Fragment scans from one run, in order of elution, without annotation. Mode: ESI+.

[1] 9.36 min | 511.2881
strong (>30%): 142.941
medium (5-30%): 509.305 509.265 493.411 447.100 443.299 434.714 393.234 393.001 360.850 330.874 328.146 326.897 323.018 254.247 240.927 238.942 227.956 211.096 193.095 171.099 160.951 159.120 153.086 151.076 149.135 144.954 144.938

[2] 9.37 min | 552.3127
strong (>30%): 142.940
medium (5-30%): 550.658 550.624 550.329 550.296 533.268 510.784 508.349 486.231 484.263 460.817 441.294 430.851 429.328 362.341 353.261 336.947 280.904 226.969 222.906 196.104 181.124 175.150 158.960 147.115 145.001 144.907 135.117

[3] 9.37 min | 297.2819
strong (>30%): 284.159 158.965 109.102 97.100 90.979
medium (5-30%): 252.053

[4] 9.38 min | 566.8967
strong (>30%): 226.953 158.966
medium (5-30%): 563.398 525.306 506.834 481.834 434.880 431.256 429.328 420.243 392.832 390.855 339.172 331.218 294.941 284.290 271.128 270.201 250.145 240.069 227.965 227.286 226.993 213.125 149.096 142.940 134.113
weak (<5%): 138.066

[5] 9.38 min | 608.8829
strong (>30%): 270.982 200.954 135.002 130.992
medium (5-30%): 606.392 588.602 576.846 439.152 403.306 375.320 375.266 355.066 351.155 329.120 326.339 319.861 301.216 290.223 267.122 265.978 251.128 228.955 226.952 193.098 189.119 161.970 158.962 142.935

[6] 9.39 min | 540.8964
strong (>30%): 200.956
medium (5-30%): 539.310 539.102 538.594 523.825 520.605 510.807 420.887 403.354 392.855 380.831 322.879 300.995 292.894 283.117 282.341 270.977 265.975 223.114 158.962 135.002 129.989 52.977
weak (<5%): 159.010

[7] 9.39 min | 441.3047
strong (>30%): 441.299 439.515 439.386 439.244 438.504 402.204 398.199 369.158 341.246 338.879 331.808 315.151 222.906 218.943 193.084 177.070 173.083 172.006 158.960
medium (5-30%): 408.679 375.297 312.159 303.153 217.931

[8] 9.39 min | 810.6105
strong (>30%): 810.610 752.536 751.530 749.550 676.410 627.545 475.244 474.945 472.913 426.993 404.923 382.312 381.305 343.094 337.290 336.933 265.965 226.951 217.115 208.001 200.955 184.075 158.964 146.977
medium (5-30%): 649.773 635.395 627.583 336.191

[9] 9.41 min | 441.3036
strong (>30%): 439.505 438.506 412.846 367.183 342.834 315.169 265.115 238.880 207.113 194.081 185.218 179.070 123.039
medium (5-30%): 381.091

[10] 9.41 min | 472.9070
strong (>30%): 200.955
medium (5-30%): 471.399 471.353 471.323 471.123 470.419 448.860 431.359 414.384 413.275 408.374 407.248 395.380 362.341 337.272 299.250 297.257 289.156 268.963 265.955 256.843 239.102 226.948 199.927 193.123 159.118 135.004 130.996

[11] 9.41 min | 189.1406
strong (>30%): 174.113 173.102 160.120 149.121 146.103 135.100 134.097 108.082 106.910
medium (5-30%): 174.129 150.126 120.079

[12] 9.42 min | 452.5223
strong (>30%): 452.525
medium (5-30%): 421.181 385.181 341.246 323.176 321.168 313.278 300.884 271.315 270.142 269.956 241.063 230.929 214.253 173.996 162.944 140.960
weak (<5%): 252.122

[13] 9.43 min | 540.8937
strong (>30%): 499.259 389.246 200.955
medium (5-30%): 539.269 538.594 538.252 512.319 498.299 473.198 471.753 437.199 380.877 352.925 345.239 330.917 314.879 312.292 302.211 285.304 283.124 267.128 243.029 223.974 181.159 175.108 158.972 140.958 135.003

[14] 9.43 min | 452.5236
strong (>30%): 452.523
medium (5-30%): 450.194 409.444 405.243 395.245 391.153 382.164 341.264 322.865 285.341 280.901 230.935 178.958 136.053
weak (<5%): 450.498

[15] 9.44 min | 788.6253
strong (>30%): 184.076
medium (5-30%): 788.619 785.635 784.599 717.502 632.278 631.788 606.558 605.563 603.548 597.325 558.807 553.396 537.865 536.850 524.373 474.238 446.910 395.253 382.861 370.153 337.195 310.905 264.928 226.950 158.967 146.984 133.087

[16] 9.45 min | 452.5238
strong (>30%): 452.524
medium (5-30%): 450.266 409.323 399.303 394.126 350.283 317.200 293.174 273.058 251.093 232.923 228.269 226.963 209.079 207.098
weak (<5%): 294.911

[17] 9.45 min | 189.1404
strong (>30%): 175.142 160.113 159.095 149.125 135.106 134.100
medium (5-30%): 174.111 173.104 172.108 158.100

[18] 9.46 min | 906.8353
strong (>30%): 904.693 904.474 776.746 731.693 566.895 498.916 430.923 362.932 362.239 226.952
medium (5-30%): 874.595 836.674 783.701 777.196 768.609 747.698 713.685 637.368 629.469 613.839 610.840 499.913 431.938 294.944 242.927 184.081 184.074 158.965

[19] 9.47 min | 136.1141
strong (>30%): 136.114 121.089 120.083 106.066
medium (5-30%): 134.096 122.092 119.059 117.067 115.052 108.078 107.081 107.060 105.074 103.056 96.067 93.070 91.055
weak (<5%): 121.015 106.920

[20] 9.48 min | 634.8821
strong (>30%): 226.954
medium (5-30%): 632.444 632.404 591.580 580.792 571.481 552.277 499.214 458.839 434.892 419.329 362.940 360.854 330.284 323.870 294.936 279.156 267.265 253.097 249.117 240.933 228.964 227.955 200.955 193.078 166.089 158.965 125.003

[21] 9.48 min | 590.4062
strong (>30%): 588.568 588.501 588.361 587.458 570.487 554.876 551.450 522.457 521.409 517.847 505.338 459.796 456.337 450.819 434.909 409.887 406.823 391.842 352.910 322.893 322.868 320.862 291.221 276.962 275.041 270.984 250.170 158.965

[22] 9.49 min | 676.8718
strong (>30%): 336.931 270.976 226.954 200.956
medium (5-30%): 633.475 538.506 525.301 515.915 508.520 496.781 491.362 480.827 404.934 401.222 391.858 374.278 364.188 357.283 356.283 355.273 337.938 287.244 283.258 268.943 240.915 235.176 224.147 135.011

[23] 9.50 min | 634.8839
strong (>30%): 226.956 158.965
medium (5-30%): 633.365 631.483 576.349 484.771 482.526 480.892 465.103 449.818 426.833 382.822 380.874 362.951 362.925 294.944 289.139 282.321 277.224 239.964 228.964 212.045 200.950 197.117 192.863 191.079 186.124 161.130

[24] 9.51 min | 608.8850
strong (>30%): 574.893 336.930 268.950 200.956 123.039
medium (5-30%): 607.362 606.406 605.853 571.830 514.822 498.281 497.238 424.865 421.263 420.859 400.876 364.219 340.915 316.071 280.131 271.984 270.979 266.966 265.060 250.148 226.955 186.105 129.988

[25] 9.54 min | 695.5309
strong (>30%): 695.529 158.967
medium (5-30%): 693.547 692.526 692.482 676.508 669.775 651.458 545.312 542.870 417.152 414.271 398.810 370.214 343.230 341.022 337.273 311.151 294.945 288.923 282.287 268.953 259.914 253.135 226.966 221.118 199.033 140.151

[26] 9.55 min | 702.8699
strong (>30%): 226.954
medium (5-30%): 701.340 700.545 634.999 605.598 591.188 543.807 485.363 441.311 430.924 426.923 414.842 413.307 363.926 362.933 352.921 320.965 317.211 294.938 290.183 267.301 232.902 228.961 227.958 225.066 178.136 174.187 158.968

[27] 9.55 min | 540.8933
strong (>30%): 200.955
medium (5-30%): 539.292 538.613 538.349 502.537 499.285 483.383 456.839 385.123 368.902 336.943 309.209 301.219 281.175 270.980 262.923 230.923 227.956 205.084 203.068 199.952 197.979 189.136 174.960 158.965 135.002
weak (<5%): 528.797 434.166

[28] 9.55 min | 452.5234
strong (>30%): 452.525
medium (5-30%): 435.233 413.275 393.195 385.186 385.150 383.301 372.162 350.130 344.134 322.872 301.143 279.123 228.269 223.174 209.079 200.953 193.095 123.119 107.091

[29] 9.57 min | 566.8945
strong (>30%): 226.955 158.965
medium (5-30%): 522.841 455.316 391.208 227.962 135.008
weak (<5%): 565.348 520.818 515.283 501.788 498.321 482.784 384.842 381.324 368.180 359.011 340.908 322.865 306.227 302.177 293.191 284.294 263.123 230.935 228.964 221.151 137.063

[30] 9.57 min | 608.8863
strong (>30%): 336.938 200.953 135.001
medium (5-30%): 606.377 568.991 495.256 484.784 471.473 455.318 453.803 451.297 398.886 383.359 370.329 354.257 330.219 294.146 270.979 266.966 266.920 266.024 251.166 249.167 226.945 197.974 177.950 173.086 142.940
